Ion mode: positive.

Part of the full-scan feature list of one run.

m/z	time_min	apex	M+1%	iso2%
186.978	7.05	7.2e1	-	-
581.162	7.05	3.5e1	-	-
187.924	7.05	3.1e1	-	-
579.151	7.06	6.7e1	33	-
882.399	7.07	3.4e1	-	-
313.900	7.07	2.9e1	-	-
130.967	7.08	3.1e1	-	-
142.991	7.09	4.2e1	-	-
127.967	7.09	3.1e1	-	-
141.960	7.13	6.5e1	-	-
600.291	7.16	5.9e1	47	-
114.958	7.16	4.2e1	-	-
600.298	7.17	5.1e1	54	-
149.021	7.18	3.7e1	-	-
126.968	7.18	3.0e1	-	-
140.996	7.19	9.4e1	-	-
128.954	7.20	3.0e1	-	-
186.980	7.21	7.2e1	-	-
209.115	7.22	4.9e1	-	-
135.081	7.22	3.7e1	-	-
141.987	7.24	3.0e1	-	-
141.958	7.26	7.3e1	-	-
142.989	7.27	4.6e1	-	-
186.980	7.28	6.3e1	-	-
147.932	7.30	8.1e1	-	-
226.179	7.31	6.2e1	-	-
297.082	7.31	3.6e1	-	-
141.983	7.32	3.6e1	-	-
322.988	7.33	9.7e1	18	44
174.957	7.34	3.0e1	-	-
435.111	7.35	9.7e1	-	-
437.110	7.35	4.9e1	-	-
142.993	7.35	4.0e1	-	-
149.024	7.39	4.1e1	-	-
187.925	7.40	3.2e1	-	-
141.984	7.42	3.0e1	-	-
147.934	7.42	9.2e1	-	-
142.989	7.48	5.1e1	-	-
133.932	7.48	3.2e1	-	-
284.962	7.50	5.7e1	-	-
335.062	7.50	2.9e1	-	-
390.978	7.51	4.6e1	-	-
432.004	7.51	4.1e1	-	-
297.081	7.51	3.0e1	-	-
286.958	7.52	6.0e1	-	-
186.982	7.53	8.4e1	-	-
128.952	7.53	3.0e1	-	-
154.967	7.54	7.0e1	-	-
846.330	7.58	6.7e1	79	-
133.975	7.58	5.4e1	-	-
879.326	7.59	3.9e1	-	-
227.126	7.61	6.5e1	-	-
137.963	7.66	6.2e1	-	-
114.959	7.66	4.5e1	-	-
313.197	7.67	3.6e1	-	-
140.990	7.69	1.1e2	-	-
141.984	7.70	4.0e1	-	-
116.962	7.71	3.2e1	-	-
108.963	7.71	2.9e1	-	-
297.080	7.75	3.0e1	-	-
100.959	7.78	4.0e1	-	-
128.953	7.80	3.0e1	-	-
408.990	7.81	4.4e1	-	-
140.996	7.81	9.3e1	-	-
158.963	7.81	9.1e1	-	-
177.054	7.81	5.3e1	-	-
114.957	7.82	4.3e1	-	-
297.083	7.85	3.0e1	-	-
142.992	7.86	4.2e1	-	-
133.931	7.87	3.8e1	-	-
187.927	7.88	3.1e1	-	-
141.958	7.89	5.2e1	-	-
100.958	7.89	4.6e1	-	-
141.961	7.90	4.6e1	-	-
178.991	7.91	6.0e1	-	-
142.989	7.92	3.8e1	-	-
147.933	7.94	9.1e1	-	-
186.981	7.94	6.3e1	-	-
124.962	7.95	2.9e1	-	-
119.959	7.96	3.3e1	-	-
140.992	7.97	8.4e1	-	-
447.183	7.98	3.6e1	-	-
100.956	7.98	3.2e1	-	-
410.987	8.00	7.3e1	-	-
482.226	8.00	6.0e1	-	-
322.989	8.00	2.9e1	-	-
335.060	8.01	6.3e1	-	-
523.115	8.02	1.0e2	-	-
482.219	8.02	5.1e1	-	-
432.005	8.02	4.2e1	-	-
522.122	8.03	5.3e1	-	-
116.964	8.03	3.4e1	-	-
231.049	8.03	2.9e1	-	-
135.970	8.05	2.9e1	-	-
186.979	8.06	7.7e1	18	-
177.054	8.06	5.3e1	-	-
141.959	8.06	4.9e1	-	-
243.882	8.07	3.0e1	-	-
140.953	8.08	9.1e1	-	-
156.989	8.08	3.0e1	-	-
141.986	8.08	3.0e1	-	-
142.992	8.10	4.3e1	-	-
297.080	8.11	2.9e1	-	-
141.956	8.13	4.7e1	-	-
139.988	8.13	7.7e1	-	-
137.965	8.14	7.6e1	-	-
243.885	8.14	2.9e1	-	-
111.520	8.17	4.1e1	-	-
174.956	8.18	4.1e1	-	-
443.268	8.19	3.4e1	-	-
186.979	8.19	7.7e1	-	-
140.995	8.20	8.6e1	-	-
228.194	8.22	5.3e1	-	-
119.960	8.25	3.0e1	-	-
944.350	8.28	3.9e1	47	23
181.120	8.29	5.9e1	-	-
336.022	8.29	3.8e1	-	-
158.154	8.29	3.1e1	-	-
140.994	8.30	9.1e1	-	-
235.099	8.30	6.4e1	-	-
465.682	8.30	5.8e1	-	-
156.994	8.30	3.0e1	-	-
147.935	8.31	1.0e2	-	-
236.094	8.31	4.8e1	-	-
637.265	8.32	3.1e1	-	-
944.364	8.32	2.9e1	-	-
154.967	8.34	6.9e1	-	-
113.965	8.35	5.4e1	-	-
100.959	8.35	4.2e1	-	-
142.989	8.35	4.1e1	-	-
465.685	8.35	3.8e1	33	-
149.933	8.36	8.8e1	-	-
281.171	8.37	6.9e1	-	-
114.958	8.39	4.6e1	-	-
116.963	8.45	3.5e1	-	-
142.987	8.46	4.0e1	-	-
243.882	8.46	3.6e1	-	-
141.984	8.46	3.5e1	-	-
101.073	8.50	3.5e1	-	-
100.956	8.52	3.4e1	-	-
142.991	8.56	4.4e1	-	-
243.885	8.57	3.9e1	-	-
186.981	8.58	6.3e1	-	-
187.926	8.58	3.6e1	-	-
221.175	8.59	6.1e1	-	-
236.164	8.59	4.9e1	-	-
174.960	8.59	2.9e1	-	-
133.975	8.61	4.9e1	-	-
297.081	8.67	3.1e1	-	-
101.072	8.68	3.4e1	-	-
178.992	8.68	4.9e1	-	-
141.957	8.71	4.5e1	-	-
243.881	8.73	3.4e1	-	-
114.958	8.74	4.1e1	-	-
119.959	8.74	3.3e1	-	-
288.290	8.82	7.7e1	-	-
140.992	8.83	9.0e1	-	-
186.978	8.83	8.1e1	-	-
149.932	8.85	8.9e1	-	-
178.992	8.85	5.2e1	-	-
133.975	8.86	5.8e1	-	-
156.991	8.87	2.9e1	-	-
102.507	8.89	3.0e1	-	-
100.958	8.90	4.0e1	-	-
133.932	8.90	3.6e1	-	-
243.886	8.91	3.9e1	-	-
140.997	8.92	7.3e1	-	-
139.989	8.93	8.1e1	-	-
133.931	8.94	3.4e1	-	-
141.986	8.94	3.4e1	-	-
178.991	8.96	5.2e1	-	-
174.959	8.97	3.0e1	-	-
289.290	8.98	3.4e1	-	-
141.958	9.01	4.5e1	-	-
289.288	9.01	4.1e1	-	-
140.993	9.03	1.1e2	-	-
116.963	9.03	3.5e1	-	-
186.980	9.04	6.5e1	-	-
133.976	9.06	5.4e1	-	-
277.180	9.07	3.7e1	22	-
149.024	9.07	1.0e2	-	-
481.666	9.09	9.3e1	-	-
289.294	9.12	4.3e1	-	-
482.166	9.12	4.7e1	55	-
135.973	9.12	3.3e1	-	-
101.072	9.13	4.3e1	-	-
186.980	9.17	7.7e1	-	-
137.965	9.18	6.4e1	-	-
482.167	9.18	3.7e1	-	-
277.177	9.19	3.4e1	-	-
119.960	9.23	3.0e1	-	-
289.293	9.27	5.3e1	-	-
187.927	9.27	3.4e1	-	-
141.958	9.31	5.1e1	-	-
142.993	9.31	3.2e1	-	-
141.985	9.34	4.1e1	-	-
158.964	9.34	5.6e1	-	-
100.959	9.34	4.1e1	-	-
140.990	9.35	1.0e2	-	-
133.977	9.36	5.3e1	-	-
243.887	9.36	4.7e1	-	-
125.966	9.37	5.7e1	-	-
482.170	9.37	3.2e1	59	-
187.924	9.38	2.9e1	-	-
114.960	9.39	4.5e1	-	-
327.010	9.39	3.1e1	-	-
178.992	9.40	4.0e1	-	-
186.978	9.40	7.5e1	-	-
153.959	9.40	2.9e1	-	-
133.933	9.42	3.9e1	-	-
149.933	9.45	9.5e1	-	-
327.002	9.49	3.0e1	-	-
149.024	9.50	5.3e1	-	-
101.073	9.50	3.9e1	-	-
316.286	9.50	7.2e1	-	-
142.992	9.52	4.1e1	-	-
186.982	9.53	6.9e1	-	-
101.070	9.53	3.9e1	-	-
111.520	9.54	5.3e1	-	-
112.518	9.54	3.3e1	-	-
178.989	9.55	3.9e1	-	-
141.959	9.55	3.2e1	-	-
182.962	9.57	6.4e1	-	-
187.927	9.58	3.0e1	-	-
187.923	9.59	3.0e1	-	-
142.993	9.61	3.5e1	-	-
623.284	9.61	3.1e1	-	-
141.957	9.62	3.8e1	-	-
465.177	9.71	5.0e1	-	-
210.193	9.71	3.9e1	-	-
621.274	9.72	9.8e1	-	-
158.964	9.72	4.8e1	-	-
297.085	9.72	2.9e1	-	-
141.960	9.73	3.9e1	-	-
174.960	9.73	3.0e1	-	-
622.276	9.74	9.1e1	-	-
243.884	9.74	6.1e1	-	-
464.675	9.74	5.8e1	-	-
140.952	9.75	5.9e1	-	-
153.130	9.75	4.2e1	-	-
142.988	9.76	4.5e1	-	-
191.181	9.76	3.8e1	-	-
187.926	9.78	3.2e1	-	-
149.024	9.78	4.8e1	-	-
928.371	9.78	4.3e1	-	-
153.126	9.78	3.2e1	-	-
141.983	9.81	3.4e1	-	-
316.286	9.82	4.7e1	19	-
297.082	9.83	3.1e1	-	-
156.988	9.83	3.0e1	-	-
154.968	9.85	6.5e1	-	-
178.992	9.87	4.4e1	-	-
119.960	9.87	2.9e1	-	-
415.213	9.88	3.4e1	-	-
391.289	9.89	3.2e1	-	-
141.984	9.89	2.9e1	-	-
153.129	9.90	4.1e1	-	-
140.995	9.91	8.7e1	-	-
186.002	9.91	3.7e1	-	-
158.964	9.92	5.5e1	-	-
191.181	9.93	8.2e1	-	-
186.000	9.93	2.9e1	-	-
318.301	9.94	8.4e1	-	-
101.965	9.94	5.6e1	-	-
464.671	9.95	3.7e1	38	-
297.092	9.97	2.9e1	-	-
111.119	10.00	5.7e1	-	-
149.024	10.00	4.9e1	-	-
245.882	10.00	3.1e1	-	-
186.981	10.00	7.7e1	-	-
243.883	10.00	6.3e1	-	-
178.993	10.00	4.1e1	-	-
199.171	10.02	3.8e1	-	-
112.518	10.02	3.4e1	-	-
162.990	10.03	3.8e1	-	-
346.294	10.04	7.3e1	-	-
332.279	10.04	3.0e1	-	-
140.992	10.05	1.1e2	-	-
353.210	10.05	8.7e1	-	-
318.298	10.05	5.3e1	-	-
297.246	10.06	5.3e1	-	-
137.967	10.07	4.8e1	-	-
133.975	10.07	4.0e1	-	-
367.145	10.07	3.1e1	26	-
108.516	10.08	2.9e1	-	-
135.118	10.09	1.0e2	-	-
621.273	10.09	6.2e1	-	-
133.932	10.11	3.1e1	-	-
124.963	10.11	3.0e1	-	-
158.966	10.11	4.5e1	-	-
141.958	10.11	3.5e1	-	-
141.983	10.14	4.5e1	-	-
390.318	10.14	3.7e1	-	-
162.990	10.14	3.5e1	-	-
397.236	10.14	3.3e1	-	-
381.261	10.16	1.0e2	-	-
1045.319	10.16	3.1e1	79	-
390.325	10.16	3.0e1	-	-
149.025	10.17	6.7e1	-	-
318.304	10.17	5.5e1	16	-
316.321	10.19	4.9e1	-	-
376.304	10.19	4.4e1	-	-
142.991	10.19	3.8e1	-	-
382.260	10.19	3.4e1	-	-
476.281	10.21	4.2e1	-	-
106.907	10.21	2.9e1	-	-
178.989	10.21	2.9e1	-	-
518.327	10.22	5.0e1	-	-
254.222	10.22	4.7e1	-	-
178.991	10.23	4.4e1	-	-
153.127	10.23	3.0e1	-	-
332.280	10.23	3.0e1	-	-
346.299	10.25	6.3e1	-	-
518.321	10.26	5.8e1	-	-
318.301	10.26	5.5e1	-	-
181.123	10.27	5.4e1	-	-
140.949	10.27	4.0e1	-	-
338.241	10.27	4.0e1	-	-
156.990	10.27	3.4e1	-	-
390.321	10.28	3.2e1	-	-
213.147	10.30	5.7e1	-	-
353.208	10.33	4.7e1	-	-
622.275	10.34	5.4e1	34	-
293.212	10.34	5.0e1	-	-
186.981	10.36	7.1e1	-	-
111.520	10.36	5.9e1	-	-
140.954	10.38	5.8e1	-	-
154.968	10.38	6.3e1	-	-
142.990	10.38	4.7e1	-	-
316.319	10.39	5.1e1	-	-
476.283	10.39	4.9e1	-	-
113.966	10.40	4.7e1	-	-
125.967	10.41	4.8e1	-	-
621.273	10.42	5.7e1	-	-
245.882	10.43	3.7e1	-	-
519.329	10.43	3.4e1	-	-
316.322	10.44	6.2e1	-	-
293.208	10.44	4.5e1	-	-
114.961	10.45	3.5e1	-	-
140.998	10.47	7.1e1	-	-
518.328	10.48	9.1e1	-	-
243.886	10.48	7.5e1	-	-
137.965	10.49	5.5e1	-	-
154.967	10.49	5.3e1	-	-
116.964	10.49	3.0e1	-	-
140.954	10.51	6.1e1	-	-
622.282	10.51	5.1e1	-	-
213.148	10.51	4.8e1	-	-
518.324	10.54	8.8e1	-	-
142.993	10.56	4.2e1	-	-
622.286	10.56	3.7e1	-	-
114.959	10.56	3.4e1	-	-
101.074	10.57	3.9e1	-	-
476.277	10.57	3.8e1	-	-
182.963	10.58	7.2e1	-	-
621.280	10.58	3.8e1	-	-
181.120	10.58	3.5e1	-	-
213.152	10.59	4.7e1	-	-
187.927	10.59	3.0e1	-	-
112.517	10.59	2.9e1	-	-
178.993	10.61	3.7e1	-	-
147.933	10.62	1.0e2	-	-
141.988	10.62	2.9e1	-	-
158.962	10.64	3.8e1	-	-
354.286	10.65	3.6e1	-	-
135.971	10.65	2.9e1	-	-
142.990	10.66	4.4e1	-	-
116.962	10.67	3.3e1	-	-
293.208	10.68	2.9e1	-	-
174.959	10.71	2.9e1	-	-
141.984	10.74	3.6e1	-	-
102.508	10.76	2.9e1	-	-
149.934	10.78	9.4e1	-	-
177.057	10.79	5.3e1	-	-
108.907	10.79	2.9e1	-	-
186.981	10.83	7.5e1	-	-
187.926	10.83	3.5e1	-	-
142.989	10.86	3.8e1	-	-
141.957	10.86	3.4e1	-	-
158.964	10.87	3.7e1	-	-
133.931	10.87	3.2e1	-	-
673.292	10.91	3.8e1	47	29
147.935	10.92	1.0e2	-	-
245.879	10.92	3.4e1	-	-
112.519	10.92	3.1e1	-	-
114.961	10.93	3.1e1	-	-
457.179	10.96	8.9e1	-	-
141.986	10.97	3.4e1	-	-
177.055	10.98	6.1e1	-	-
125.968	10.98	3.5e1	-	-
133.934	10.99	2.9e1	-	-
140.995	11.01	8.3e1	-	-
142.991	11.01	4.8e1	-	-
478.296	11.02	3.9e1	-	-
102.508	11.02	3.6e1	-	-
187.928	11.04	3.3e1	-	-
284.912	11.04	3.1e1	-	-
391.277	11.05	3.9e1	-	-
672.314	11.07	1.1e2	-	-
177.055	11.07	6.0e1	-	-
